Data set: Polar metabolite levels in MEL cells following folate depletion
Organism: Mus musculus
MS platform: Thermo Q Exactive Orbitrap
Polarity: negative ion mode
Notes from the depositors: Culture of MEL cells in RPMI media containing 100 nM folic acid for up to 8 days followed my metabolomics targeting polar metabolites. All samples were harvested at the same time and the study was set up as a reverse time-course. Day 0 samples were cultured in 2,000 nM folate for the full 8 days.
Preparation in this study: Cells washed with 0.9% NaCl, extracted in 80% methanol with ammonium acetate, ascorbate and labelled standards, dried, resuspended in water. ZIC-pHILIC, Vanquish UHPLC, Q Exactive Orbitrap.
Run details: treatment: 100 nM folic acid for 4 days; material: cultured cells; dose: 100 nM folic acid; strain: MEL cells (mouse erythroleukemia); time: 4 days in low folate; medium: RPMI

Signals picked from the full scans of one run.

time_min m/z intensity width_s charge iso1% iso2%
9.00 101.025 1.1e6 29 - - -
9.00 192.989 5.5e5 14 - - -
9.03 145.015 5.2e6 16 - - -
9.03 165.041 3.3e6 16 1 5 -
9.03 195.051 8.4e5 14 - - -
9.07 100.986 9.3e5 16 - - -
9.07 254.016 8.2e5 18 1 7 -
9.07 161.046 5.2e5 25 - - -
9.11 111.009 3.0e6 7 - - -
9.11 379.070 1.3e6 29 1 11 -
9.15 147.030 8.2e6 36 - - -
9.15 383.048 3.4e6 20 1 13 4
9.15 89.025 3.0e6 39 - - -
9.15 101.025 1.6e6 27 - - -
9.15 179.057 1.4e6 23 1 8 -
9.15 87.009 1.3e6 20 - - -
9.15 71.014 8.9e5 34 - - -
9.15 130.023 7.2e5 68 - - -
9.15 119.035 7.2e5 34 - - -
9.15 401.059 6.6e5 18 1 16 -
9.15 381.032 5.2e5 14 - - -
9.15 391.034 4.9e5 20 - - -
9.18 346.057 5.2e6 14 1 11 2
9.22 100.986 9.9e5 9 - - -
9.26 662.105 1.1e7 11 1 22 6
9.26 94.981 7.5e6 36 - - -
9.26 540.055 3.9e6 14 1 17 -
9.26 294.030 1.6e6 14 1 13 -
9.26 307.035 9.1e5 9 - - -
9.26 167.044 5.8e5 7 - - -
9.30 145.062 2.8e7 14 1 6 -
9.30 368.057 1.6e6 16 1 24 -
9.30 127.052 1.1e6 11 - - -
9.30 201.022 8.4e5 9 - - -
9.30 165.020 8.4e5 29 - - -
9.30 218.067 8.0e5 9 - - -
9.30 123.902 6.9e5 11 - - -
9.30 278.999 6.8e5 9 - - -
9.30 470.062 5.5e5 9 - - -
9.34 129.020 1.3e7 50 - - -
9.34 838.142 4.8e6 11 1 34 -
9.34 375.038 3.2e6 11 - - -
9.34 365.037 1.9e6 25 - - -
9.34 189.005 1.7e6 20 - - -
9.34 197.007 1.5e6 9 - - -
9.34 102.020 8.7e5 36 - - -
9.37 174.018 1.3e7 32 - - -
9.37 87.009 5.5e6 9 - - -
9.37 71.014 1.5e6 9 - - -
9.37 253.003 8.1e5 9 - - -
9.41 175.017 3.1e7 11 - - -
9.41 175.014 8.9e6 20 - - -
9.41 175.087 7.2e6 7 - - -
9.41 549.059 2.0e6 20 - - -
9.41 173.957 7.8e5 9 - - -
9.45 174.965 8.8e6 16 - - -
9.45 175.012 6.3e6 16 - - -
9.45 351.080 2.1e6 9 - - -
9.49 175.033 3.8e7 23 - - -
9.49 358.048 7.1e6 45 - - -
9.49 389.014 2.0e6 16 - - -
9.49 350.050 1.8e6 18 - - -
9.49 418.094 1.4e6 11 - - -
9.49 515.005 6.3e5 7 - - -
9.53 175.025 5.2e9 23 1 7 1
9.53 351.058 4.0e8 23 1 14 3
9.53 373.040 1.4e7 25 1 19 -
9.53 131.047 7.0e6 14 - - -
9.53 127.004 4.7e6 27 - - -
9.56 87.009 1.2e7 14 - - -
9.56 175.008 3.5e6 18 - - -
9.60 115.004 6.6e7 25 1 5 -
9.60 175.035 1.5e7 20 - - -
9.60 174.950 9.2e6 9 - - -
9.60 113.025 5.0e6 25 - - -
9.60 175.000 3.0e6 11 - - -
9.64 175.102 9.2e6 9 - - -
9.64 175.039 4.1e6 27 - - -
9.64 71.014 2.9e6 18 - - -
9.64 157.015 1.2e6 11 - - -
9.64 131.035 8.8e5 14 - - -
9.68 174.948 8.1e6 9 - - -
9.68 135.030 2.8e6 43 - - -
9.68 105.020 1.3e6 18 - - -
9.71 306.077 1.7e8 14 1 11 4
9.71 359.044 2.7e7 48 1 16 -
9.71 152.535 1.1e7 11 2 14 -
9.71 482.110 5.2e6 14 1 24 -
9.71 309.081 4.2e6 14 - - -
9.71 613.165 2.4e6 9 - - -
9.71 504.093 1.3e6 14 1 11 -
9.71 175.056 1.1e6 7 - - -
9.71 253.003 8.3e5 25 - - -
9.75 175.088 3.9e6 11 - - -
9.75 272.089 1.4e6 11 - - -
9.75 197.007 1.2e6 11 - - -
9.75 328.060 7.8e5 14 - - -
9.79 534.124 6.3e6 14 1 16 -
9.79 390.082 2.4e6 14 - - -
9.79 74.025 2.3e6 14 - - -
9.79 665.178 1.9e6 9 - - -
9.79 134.048 6.1e5 30 - - -
9.79 110.985 5.0e5 9 - - -
9.83 104.036 6.7e6 11 - - -
9.83 214.049 6.2e6 14 - - -
9.83 358.092 3.2e6 11 - - -
9.83 505.145 2.5e6 10 1 20 2
9.83 146.039 2.4e6 9 - - -
9.83 201.022 1.1e6 25 - - -
9.83 489.144 1.1e6 9 - - -
9.83 361.048 8.1e5 25 - - -
9.83 717.194 7.0e5 9 - - -
9.83 78.959 7.0e5 16 - - -
9.86 146.046 4.9e8 11 1 6 1
9.86 128.036 3.1e7 14 1 5 -
9.86 244.060 1.4e7 16 1 8 -
9.86 102.056 1.3e7 11 1 6 -
9.86 329.113 8.8e6 11 1 14 -
9.86 182.059 6.7e6 16 1 6 -
9.86 344.061 2.4e6 16 1 13 -
9.86 147.043 2.0e6 11 - - -
9.86 152.060 1.8e6 11 - - -
9.86 122.986 1.0e6 16 - - -
9.86 322.079 1.0e6 11 - - -
9.86 315.069 8.9e5 9 - - -
9.86 168.043 7.8e5 11 - - -
9.86 152.012 7.6e5 11 - - -
9.86 88.004 5.0e5 34 - - -
9.90 96.970 7.8e6 11 - - -
9.90 168.028 3.1e6 16 - - -
9.90 315.082 2.4e6 9 - - -
9.90 146.104 1.1e6 11 - - -
9.90 174.041 6.2e5 11 - - -
9.90 186.026 6.2e5 14 - - -
9.90 344.049 4.9e5 14 - - -
9.94 278.999 1.1e6 30 - - -
9.94 146.055 9.3e5 9 - - -
9.94 146.093 7.1e5 14 - - -
9.98 175.019 2.7e6 11 - - -
9.98 278.089 2.0e6 11 1 12 -
9.98 267.073 1.1e6 14 - - -
10.02 375.039 3.4e6 32 1 17 -
10.02 368.057 2.5e6 57 1 24 -
10.02 175.085 5.5e5 9 - - -
10.05 132.031 4.3e7 11 1 4 1
10.05 137.041 2.0e6 11 - - -
10.05 393.049 1.0e6 46 - - -
10.05 330.045 7.6e5 11 - - -
10.05 88.041 6.0e5 16 - - -
10.05 308.063 5.2e5 14 - - -
10.09 128.036 4.6e6 18 - - -
10.09 229.012 1.1e6 16 - - -
10.09 154.013 9.6e5 11 - - -
10.13 426.024 4.9e6 16 1 11 5
10.17 513.089 7.6e5 10 1 15 -
10.17 346.057 6.4e5 18 - - -
10.21 367.053 1.8e7 59 - - -
10.21 337.057 9.7e6 14 1 8 2
10.21 386.067 5.8e5 55 - - -
10.21 218.031 5.1e5 57 - - -
10.24 135.030 3.0e6 30 - - -
10.24 313.045 1.9e6 14 1 9 -
10.28 606.076 1.7e7 16 1 19 5
10.28 302.534 5.4e6 16 2 21 -
10.32 117.020 4.3e6 14 1 5 -
10.32 345.024 2.7e6 11 1 10 3
10.32 613.144 1.5e6 14 1 26 6
10.32 99.009 7.9e5 11 - - -
10.32 628.061 4.9e5 16 1 23 -
10.36 385.064 3.8e6 89 - - -
10.36 168.991 3.3e6 14 1 3 -
10.36 361.019 1.8e6 11 1 10 4
10.40 258.039 3.3e6 14 1 7 -
10.51 94.981 7.1e6 78 - - -
10.51 99.009 1.1e6 7 - - -
10.55 191.020 2.8e7 50 1 6 1
10.55 147.030 1.7e7 30 1 6 1
10.55 129.020 1.3e7 32 1 5 1
10.55 209.031 4.0e6 53 1 8 2
10.55 87.009 2.5e6 28 1 4 -
10.55 347.041 1.5e6 14 1 12 -
10.55 100.986 1.0e6 78 - - -
10.59 145.015 5.6e6 14 1 5 2
10.59 101.025 2.2e6 18 1 5 -
10.63 111.009 1.7e6 16 - - -
10.63 99.009 1.1e6 12 1 6 -
10.63 152.981 5.9e5 21 - - -
10.66 383.048 2.3e6 23 1 12 3
10.66 401.059 1.3e6 21 1 14 -
10.66 229.012 1.2e6 18 - - -
10.70 391.034 1.8e6 39 1 14 -
10.70 409.044 1.5e6 21 1 17 4
10.74 96.970 1.0e7 7 - - -
10.74 407.029 7.1e5 16 1 16 -
10.74 427.055 5.1e5 16 1 13 -
10.78 259.023 4.1e6 23 - - -
10.78 78.959 1.3e6 9 - - -
10.78 288.997 8.7e5 14 - - -
10.78 425.039 5.5e5 14 1 11 -
10.82 194.947 2.2e6 14 - - -
10.82 176.936 1.1e6 14 - - -
10.82 357.001 4.9e5 16 - - -
10.86 333.060 4.7e6 14 1 10 2
10.86 221.061 5.6e5 12 1 10 -
10.86 168.991 5.1e5 14 - - -
10.90 133.015 1.1e8 14 1 5 1
10.90 115.004 7.8e6 12 1 4 1
10.90 275.022 4.4e6 9 1 8 -
10.90 317.033 2.3e6 12 1 12 -
10.90 333.028 1.5e6 12 1 10 -
10.90 309.047 1.3e6 16 1 12 -
10.90 351.039 1.2e6 12 1 9 -
10.90 274.026 1.2e6 9 - - -
10.90 349.023 1.1e6 12 1 11 -
10.93 133.009 7.5e5 12 - - -
10.93 133.020 6.7e5 16 - - -
10.93 316.037 5.2e5 12 - - -
10.97 179.057 6.8e6 14 1 7 1
10.97 289.034 1.8e6 18 1 8 -
11.01 90.972 8.1e5 12 - - -
11.01 236.989 7.6e5 16 - - -
11.09 527.959 2.3e7 16 1 25 14
11.09 263.476 1.9e7 16 2 23 -
11.09 285.050 5.4e6 16 1 8 -
11.09 516.974 4.9e6 10 2 37 -
11.09 264.474 2.9e6 16 1 4 -
11.09 78.959 1.4e6 21 - - -
11.09 528.460 1.1e6 14 1 28 -
11.09 625.938 9.1e5 16 1 33 20
11.09 134.048 7.2e5 16 - - -
11.09 271.465 5.5e5 11 - - -
11.11 505.990 4.4e7 13 1 11 3
11.13 426.024 7.2e6 16 1 11 2
11.13 543.936 9.7e5 11 1 11 -
11.13 545.969 7.6e5 16 1 18 15
11.13 346.057 6.0e5 25 1 10 -
11.13 549.941 6.0e5 16 1 22 14
11.16 565.050 9.6e6 16 1 16 5
11.16 402.996 1.2e6 16 1 11 -
11.16 546.504 8.1e5 14 2 36 -
11.20 282.021 1.7e6 14 2 17 -
11.20 308.979 1.3e6 14 1 5 -
11.24 135.030 3.1e7 23 1 5 1
11.24 207.015 1.1e7 21 1 7 2
11.24 128.036 8.9e5 23 - - -
11.28 423.024 2.2e6 12 1 15 3
11.28 742.073 7.2e5 14 1 25 -
11.28 422.028 5.6e5 12 - - -
11.32 173.010 2.2e6 32 1 7 3
11.32 189.052 9.5e5 16 1 8 -
11.32 100.986 9.5e5 21 - - -
11.32 391.034 9.2e5 19 1 18 -
11.36 365.038 7.9e5 30 1 16 -
11.43 259.023 9.6e6 14 1 6 2
11.43 154.976 2.0e6 12 1 3 -
11.43 175.036 9.4e5 12 1 5 5
11.43 425.082 7.4e5 14 1 17 8
11.43 362.998 5.3e5 12 - - -
11.47 94.981 6.1e6 16 - - -
11.47 184.986 3.4e6 16 1 4 1
11.47 373.102 1.3e6 14 1 14 -
11.47 84.009 5.9e5 51 1 4 -
11.51 205.036 6.2e5 16 1 8 -
11.79 243.473 2.0e6 16 2 21 -
11.83 465.984 1.8e6 16 1 11 4
11.83 487.953 9.3e5 16 1 18 13
11.83 252.478 6.2e5 16 2 16 -
11.86 166.976 2.1e6 9 1 3 17
11.86 128.036 7.0e5 23 - - -
11.86 405.074 5.1e5 14 1 14 -
11.90 611.149 6.5e6 14 1 24 10
11.90 305.070 3.2e6 16 2 25 -
11.90 614.152 6.8e5 14 1 19 9
11.94 313.005 1.2e6 33 - - -
11.98 588.078 6.2e5 14 1 22 -
12.02 210.973 1.2e6 12 - - -
12.02 288.950 1.0e6 12 - - -
12.02 265.021 5.9e5 12 1 11 -
12.06 88.988 3.2e6 14 1 2 -
12.06 205.000 6.5e5 19 1 7 -
12.06 247.058 5.9e5 16 1 10 -
12.14 252.960 9.9e5 16 - - -
12.14 496.990 5.7e5 14 1 12 -
12.17 482.963 1.8e7 14 1 10 3
12.17 504.932 8.4e6 14 1 22 14
12.17 251.962 7.4e6 16 2 23 -
12.17 402.996 2.1e6 14 1 10 3
12.17 493.947 9.2e5 12 2 35 -
12.17 442.019 6.5e5 14 1 13 -
12.17 78.959 5.4e5 19 - - -
12.21 338.990 1.2e7 19 1 7 2
12.21 194.928 2.9e6 12 - - -
12.21 168.991 1.3e6 14 - - -
12.21 290.968 1.0e6 16 1 6 -
12.21 415.957 6.9e5 16 1 8 -
12.25 96.960 4.1e6 14 - - -
12.25 288.988 1.0e6 12 1 7 -
12.29 191.020 8.4e7 23 1 7 1
12.29 173.010 7.2e6 16 1 8 1
12.29 94.981 5.4e6 28 - - -
12.29 111.009 3.7e6 23 1 5 -
12.29 129.020 3.4e6 14 1 7 -
12.29 212.990 1.7e6 14 1 11 14
12.29 89.025 7.7e5 37 - - -
12.29 128.036 7.6e5 16 - - -
12.29 231.000 6.0e5 14 1 13 12
12.33 294.994 4.1e6 23 - - -
12.33 293.998 9.9e5 23 - - -
12.33 100.986 8.2e5 19 - - -
12.37 372.972 1.4e6 30 1 14 7
12.41 369.001 1.0e6 16 1 8 -
12.45 481.979 4.9e6 16 1 9 3
12.45 251.470 4.0e6 16 2 21 -
12.45 402.012 6.5e5 14 1 12 -
12.45 604.072 5.5e5 16 1 20 -
12.47 503.947 1.6e6 14 1 22 14
12.60 94.981 4.7e6 26 - - -
12.72 84.009 6.1e5 55 - - -
12.76 388.946 9.1e5 26 1 7 3
12.76 89.025 5.6e5 14 - - -
12.80 100.986 8.2e5 146 - - -
12.80 128.036 6.3e5 26 - - -
12.84 173.010 4.7e6 16 1 7 1
12.84 129.020 3.5e6 19 - - -
12.96 304.062 1.6e6 13 1 10 4
12.99 94.981 4.6e6 9 - - -
12.99 96.970 6.6e5 38 - - -
13.03 89.025 5.9e5 14 - - -
13.06 94.981 4.5e6 7 - - -
13.08 90.972 5.1e5 6 - - -
13.11 579.030 5.7e5 14 1 19 5
13.13 94.981 4.6e6 30 - - -
13.13 521.985 3.5e6 13 1 12 4
13.13 543.954 2.9e6 17 1 24 15
13.13 271.473 1.7e6 17 2 23 -
13.13 89.025 6.3e5 45 - - -
13.23 453.068 1.2e6 14 1 15 3
13.23 226.030 8.4e5 14 2 14 -
13.31 349.043 5.4e5 17 1 13 3
13.43 189.005 1.6e6 14 1 7 -
13.63 94.981 4.1e6 7 - - -
13.63 175.025 4.0e6 71 - - -
13.73 128.036 5.9e5 45 - - -
14.13 84.009 5.1e5 9 - - -
14.26 94.981 4.2e6 6 - - -
14.30 172.959 1.4e6 67 - - -
14.30 89.025 6.0e5 30 - - -
14.38 173.105 1.3e7 22 1 7 -
14.38 94.981 4.5e6 10 - - -
14.38 131.083 1.2e6 21 1 5 2
14.38 183.113 1.1e6 22 - - -
14.38 195.087 6.9e5 25 1 7 -
14.50 129.020 9.1e5 27 - - -
14.50 128.036 6.7e5 18 - - -
14.50 89.025 5.8e5 31 - - -
14.55 94.981 4.1e6 22 - - -
14.72 128.036 5.7e5 7 - - -
14.75 84.009 5.6e5 66 - - -
14.90 128.036 5.7e5 48 - - -
14.97 100.986 7.1e5 17 1 1 -
15.05 89.025 5.5e5 12 - - -
15.07 94.981 3.6e6 15 - - -
15.17 89.025 5.4e5 9 - - -
15.25 94.981 3.5e6 17 - - -
15.30 89.025 5.5e5 15 - - -
15.58 94.981 3.2e6 12 - - -
15.68 89.025 5.3e5 14 - - -
15.90 94.981 3.5e6 24 - - -
15.90 84.009 6.7e5 30 - - -
16.23 94.981 3.3e6 18 - - -
16.25 89.025 5.2e5 17 - - -
16.38 89.025 5.2e5 23 - - -
16.53 94.981 3.2e6 15 - - -
16.56 128.036 5.6e5 63 - - -
16.56 94.993 5.0e5 27 - - -
16.81 94.993 5.3e5 9 - - -
16.81 128.036 5.3e5 14 - - -
16.83 89.025 5.6e5 17 - - -
16.98 128.036 5.4e5 23 - - -
17.06 89.025 5.7e5 17 - - -
17.14 94.981 2.9e6 9 - - -
17.26 84.009 5.8e5 32 - - -
17.29 128.036 5.0e5 8 - - -
17.31 89.025 5.0e5 8 - - -
17.36 94.981 3.2e6 23 - - -
17.36 194.906 8.8e5 228 - - -
17.49 128.036 5.3e5 86 - - -
17.49 89.025 5.3e5 11 - - -
17.61 89.025 5.3e5 6 - - -
17.66 94.981 3.1e6 26 - - -
17.66 84.009 7.4e5 17 - - -
17.79 89.025 5.5e5 8 - - -
17.94 89.025 5.7e5 24 - - -
18.02 94.981 2.9e6 9 - - -
18.14 175.025 4.9e5 50 - - -
18.34 89.025 5.4e5 12 - - -
18.39 94.993 7.4e5 137 - - -
18.67 100.986 2.7e6 45 - - -
18.80 100.986 1.7e7 7 - - -
18.84 94.981 3.3e6 49 - - -
